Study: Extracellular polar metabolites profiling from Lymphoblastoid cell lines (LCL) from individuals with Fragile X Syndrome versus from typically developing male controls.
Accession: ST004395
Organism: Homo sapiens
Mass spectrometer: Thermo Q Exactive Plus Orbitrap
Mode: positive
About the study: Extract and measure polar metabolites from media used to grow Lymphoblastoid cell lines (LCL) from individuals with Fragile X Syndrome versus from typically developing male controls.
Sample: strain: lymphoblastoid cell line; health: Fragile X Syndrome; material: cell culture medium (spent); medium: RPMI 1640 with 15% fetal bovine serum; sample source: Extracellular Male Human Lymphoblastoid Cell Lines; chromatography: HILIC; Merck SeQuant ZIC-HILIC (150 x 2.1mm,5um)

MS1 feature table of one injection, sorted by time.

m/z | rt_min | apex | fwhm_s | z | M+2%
341.022 | 8.05 | 8.2e4 | 10 | - | -
214.056 | 8.05 | 7.4e4 | 9 | - | -
389.166 | 8.05 | 5.4e4 | 7 | - | -
115.050 | 8.07 | 2.7e5 | 13 | - | -
164.092 | 8.07 | 2.3e5 | 16 | - | -
804.347 | 8.07 | 1.8e5 | 11 | - | -
87.079 | 8.07 | 1.7e5 | 16 | - | -
284.106 | 8.07 | 1.4e5 | 10 | - | -
124.024 | 8.07 | 1.3e5 | 30 | - | -
194.077 | 8.07 | 1.2e5 | 11 | - | -
491.179 | 8.07 | 1.1e5 | 14 | - | -
221.018 | 8.10 | 3.7e5 | 11 | - | -
209.033 | 8.10 | 3.7e5 | 26 | - | -
170.032 | 8.10 | 3.7e5 | 17 | - | -
389.179 | 8.10 | 2.0e5 | 10 | - | -
72.056 | 8.10 | 1.8e5 | 14 | - | -
211.028 | 8.10 | 1.4e5 | 33 | - | -
254.020 | 8.10 | 1.2e5 | 10 | - | -
138.102 | 8.10 | 1.1e5 | 57 | - | -
171.145 | 8.10 | 8.7e4 | 14 | - | -
72.045 | 8.10 | 7.2e4 | 20 | - | -
101.060 | 8.10 | 6.3e4 | 39 | - | -
158.081 | 8.12 | 3.2e5 | 37 | - | -
144.065 | 8.12 | 1.7e5 | 46 | - | -
229.129 | 8.12 | 1.6e5 | 14 | - | -
176.087 | 8.12 | 1.3e5 | 9 | - | -
252.077 | 8.12 | 8.6e4 | 9 | - | -
75.056 | 8.12 | 8.2e4 | 73 | - | -
259.190 | 8.12 | 7.9e4 | 17 | - | -
259.107 | 8.12 | 7.6e4 | 10 | - | -
111.055 | 8.14 | 4.0e5 | 112 | - | -
158.165 | 8.14 | 2.8e5 | 114 | - | -
98.060 | 8.14 | 1.4e5 | 27 | - | -
531.350 | 8.14 | 9.5e4 | 37 | - | -
228.027 | 8.14 | 7.5e4 | 11 | - | -
302.134 | 8.17 | 3.6e5 | 14 | - | -
82.053 | 8.17 | 1.4e5 | 14 | - | -
446.159 | 8.17 | 1.2e5 | 11 | - | -
184.073 | 8.17 | 9.8e4 | 13 | - | -
184.108 | 8.19 | 2.4e5 | 13 | - | -
217.129 | 8.19 | 2.2e5 | 9 | - | -
380.047 | 8.19 | 2.1e5 | 24 | - | -
253.022 | 8.19 | 2.0e5 | 27 | - | -
198.097 | 8.19 | 1.7e5 | 14 | - | -
372.044 | 8.21 | 1.6e5 | 16 | - | -
166.086 | 8.21 | 1.2e5 | 49 | - | -
117.102 | 8.21 | 1.2e5 | 26 | - | -
252.144 | 8.21 | 1.0e5 | 24 | - | -
230.095 | 8.24 | 3.5e5 | 13 | - | -
107.061 | 8.24 | 2.4e5 | 17 | - | -
130.063 | 8.24 | 2.2e5 | 23 | - | -
246.018 | 8.24 | 2.1e5 | 9 | - | -
147.018 | 8.24 | 2.0e5 | 17 | - | -
461.183 | 8.24 | 2.0e5 | 16 | - | -
269.062 | 8.24 | 1.7e5 | 16 | - | -
315.126 | 8.24 | 1.7e5 | 7 | - | -
112.112 | 8.24 | 1.6e5 | 23 | - | -
294.060 | 8.24 | 1.6e5 | 9 | - | -
200.033 | 8.26 | 3.4e5 | 16 | - | -
373.042 | 8.26 | 2.6e5 | 16 | - | -
351.060 | 8.26 | 2.5e5 | 13 | - | -
130.038 | 8.26 | 2.5e5 | 14 | - | -
190.986 | 8.26 | 1.7e5 | 18 | - | -
495.133 | 8.26 | 1.6e5 | 14 | - | -
360.060 | 8.26 | 1.4e5 | 9 | - | -
357.107 | 8.29 | 3.1e5 | 13 | - | -
358.065 | 8.29 | 2.5e5 | 14 | - | -
131.118 | 8.29 | 2.4e5 | 39 | - | -
95.013 | 8.29 | 1.8e5 | 17 | - | -
152.070 | 8.29 | 1.6e5 | 17 | - | -
172.116 | 8.29 | 1.5e5 | 10 | - | -
328.010 | 8.29 | 1.3e5 | 13 | - | -
368.184 | 8.29 | 1.2e5 | 13 | - | -
358.164 | 8.29 | 1.2e5 | 16 | - | -
153.035 | 8.29 | 1.1e5 | 20 | - | -
210.072 | 8.31 | 2.9e5 | 20 | - | -
169.986 | 8.31 | 2.7e5 | 18 | - | -
82.066 | 8.31 | 1.8e5 | 13 | - | -
186.087 | 8.31 | 1.4e5 | 46 | - | -
141.983 | 8.31 | 1.2e5 | 19 | - | -
118.123 | 8.31 | 1.2e5 | 105 | - | -
172.096 | 8.31 | 1.2e5 | 16 | - | -
84.037 | 8.33 | 1.8e5 | 11 | - | -
111.044 | 8.33 | 1.7e5 | 23 | - | -
140.070 | 8.33 | 1.7e5 | 13 | - | -
202.028 | 8.33 | 1.6e5 | 13 | - | -
317.112 | 8.33 | 1.5e5 | 18 | - | -
539.097 | 8.33 | 1.5e5 | 14 | - | -
84.049 | 8.33 | 1.3e5 | 16 | - | -
110.027 | 8.33 | 1.2e5 | 11 | - | -
84.069 | 8.33 | 1.0e5 | 14 | - | -
337.108 | 8.33 | 7.6e4 | 13 | - | -
75.031 | 8.33 | 7.5e4 | 13 | - | -
337.096 | 8.36 | 3.6e5 | 23 | - | -
286.150 | 8.36 | 3.4e5 | 13 | - | -
85.042 | 8.36 | 3.4e5 | 14 | - | -
130.036 | 8.36 | 3.3e5 | 16 | - | -
103.087 | 8.36 | 2.8e5 | 23 | - | -
211.107 | 8.36 | 2.3e5 | 31 | - | -
85.052 | 8.36 | 1.7e5 | 9 | - | -
147.108 | 8.36 | 1.0e5 | 9 | - | -
476.091 | 8.36 | 9.8e4 | 11 | - | -
193.097 | 8.36 | 7.5e4 | 22 | - | -
130.061 | 8.38 | 2.9e5 | 7 | - | -
293.145 | 8.38 | 2.4e5 | 9 | - | -
147.062 | 8.38 | 2.1e5 | 6 | - | -
337.044 | 8.38 | 1.6e5 | 11 | - | -
150.084 | 8.38 | 1.5e5 | 16 | - | -
359.091 | 8.38 | 1.3e5 | 17 | - | -
83.050 | 8.38 | 1.0e5 | 18 | - | -
70.029 | 8.38 | 9.9e4 | 11 | - | -
110.060 | 8.40 | 4.0e5 | 30 | - | -
315.127 | 8.40 | 2.4e5 | 13 | - | -
261.144 | 8.40 | 1.9e5 | 11 | - | -
160.108 | 8.40 | 1.8e5 | 14 | - | -
193.058 | 8.40 | 1.4e5 | 18 | - | -
136.076 | 8.40 | 1.1e5 | 20 | - | -
225.087 | 8.40 | 1.1e5 | 14 | - | -
120.081 | 8.40 | 9.7e4 | 36 | - | -
158.117 | 8.40 | 9.4e4 | 101 | - | -
279.093 | 8.40 | 9.1e4 | 10 | - | -
74.024 | 8.43 | 2.0e5 | 16 | - | -
225.123 | 8.43 | 2.0e5 | 16 | - | -
188.012 | 8.43 | 1.7e5 | 10 | - | -
130.003 | 8.43 | 1.5e5 | 7 | - | -
194.129 | 8.43 | 1.0e5 | 19 | - | -
170.055 | 8.43 | 8.5e4 | 7 | - | -
168.065 | 8.43 | 6.8e4 | 13 | - | -
186.017 | 8.45 | 3.8e5 | 14 | - | -
212.100 | 8.45 | 3.0e5 | 14 | - | -
230.007 | 8.45 | 1.5e5 | 16 | - | -
128.082 | 8.45 | 1.3e5 | 54 | - | -
344.049 | 8.45 | 1.0e5 | 11 | - | -
72.045 | 8.45 | 8.5e4 | 75 | - | -
146.165 | 8.45 | 8.2e4 | 64 | - | -
239.102 | 8.45 | 8.2e4 | 12 | - | -
151.086 | 8.45 | 7.3e4 | 85 | - | -
301.099 | 8.47 | 2.4e5 | 10 | - | -
357.031 | 8.47 | 2.2e5 | 11 | - | -
124.042 | 8.47 | 1.7e5 | 10 | - | -
321.033 | 8.47 | 1.5e5 | 10 | - | -
147.096 | 8.47 | 1.5e5 | 6 | - | -
255.097 | 8.47 | 1.4e5 | 16 | - | -
153.066 | 8.47 | 1.4e5 | 40 | - | -
341.316 | 8.47 | 1.1e5 | 97 | - | -
139.087 | 8.47 | 9.5e4 | 11 | - | -
359.026 | 8.47 | 8.5e4 | 7 | - | -
477.116 | 8.47 | 7.6e4 | 6 | - | -
323.081 | 8.50 | 2.4e5 | 11 | - | -
267.097 | 8.50 | 1.3e5 | 12 | - | -
343.015 | 8.50 | 1.1e5 | 9 | - | -
317.095 | 8.50 | 1.1e5 | 14 | - | -
345.075 | 8.50 | 1.0e5 | 10 | - | -
117.066 | 8.50 | 9.0e4 | 22 | - | -
252.048 | 8.50 | 7.4e4 | 7 | - | -
295.113 | 8.50 | 7.0e4 | 10 | - | -
309.065 | 8.52 | 1.5e5 | 7 | - | -
331.059 | 8.52 | 1.4e5 | 6 | - | -
120.044 | 8.52 | 1.1e5 | 14 | - | -
445.164 | 8.52 | 9.8e4 | 7 | - | -
287.083 | 8.52 | 9.5e4 | 7 | - | -
196.057 | 8.55 | 1.0e5 | 9 | - | -
576.192 | 8.55 | 9.9e4 | 14 | - | -
139.050 | 8.57 | 1.4e5 | 152 | - | -
137.107 | 8.57 | 7.4e4 | 46 | - | -
154.097 | 8.57 | 5.6e4 | 9 | - | -
165.102 | 8.57 | 5.3e4 | 13 | - | -
302.083 | 8.59 | 8.6e4 | 10 | - | -
99.100 | 8.59 | 5.8e4 | 12 | - | -
150.055 | 8.59 | 4.7e4 | 16 | - | -
122.097 | 8.59 | 4.7e4 | 9 | - | -
182.092 | 8.59 | 4.6e4 | 10 | - | -
110.097 | 8.59 | 4.3e4 | 12 | - | -
144.982 | 8.62 | 3.8e5 | 14 | - | -
146.980 | 8.62 | 2.2e5 | 7 | - | -
519.370 | 8.62 | 6.3e4 | 16 | - | -
198.017 | 8.62 | 5.4e4 | 10 | - | -
271.143 | 8.62 | 4.3e4 | 6 | - | -
271.077 | 8.64 | 7.4e4 | 6 | - | -
264.119 | 8.64 | 5.6e4 | 6 | - | -
114.105 | 8.64 | 5.5e4 | 9 | - | -
169.133 | 8.64 | 4.8e4 | 9 | - | -
87.044 | 8.67 | 3.2e5 | 13 | - | -
438.201 | 8.67 | 2.4e5 | 11 | - | -
265.069 | 8.67 | 2.4e5 | 14 | - | -
361.058 | 8.67 | 1.8e5 | 17 | - | -
209.103 | 8.67 | 1.6e5 | 13 | - | -
157.061 | 8.67 | 1.5e5 | 16 | - | -
214.006 | 8.67 | 8.3e4 | 20 | - | -
316.098 | 8.67 | 6.5e4 | 7 | - | -
108.081 | 8.67 | 5.5e4 | 13 | - | -
213.094 | 8.67 | 5.0e4 | 20 | - | -
181.108 | 8.69 | 2.2e5 | 11 | - | -
228.111 | 8.69 | 2.0e5 | 13 | - | -
73.077 | 8.69 | 1.9e5 | 24 | - | -
264.059 | 8.69 | 1.1e5 | 10 | - | -
180.077 | 8.69 | 1.1e5 | 10 | - | -
252.082 | 8.69 | 9.9e4 | 17 | - | -
101.108 | 8.69 | 9.1e4 | 14 | - | -
138.066 | 8.69 | 8.7e4 | 36 | - | -
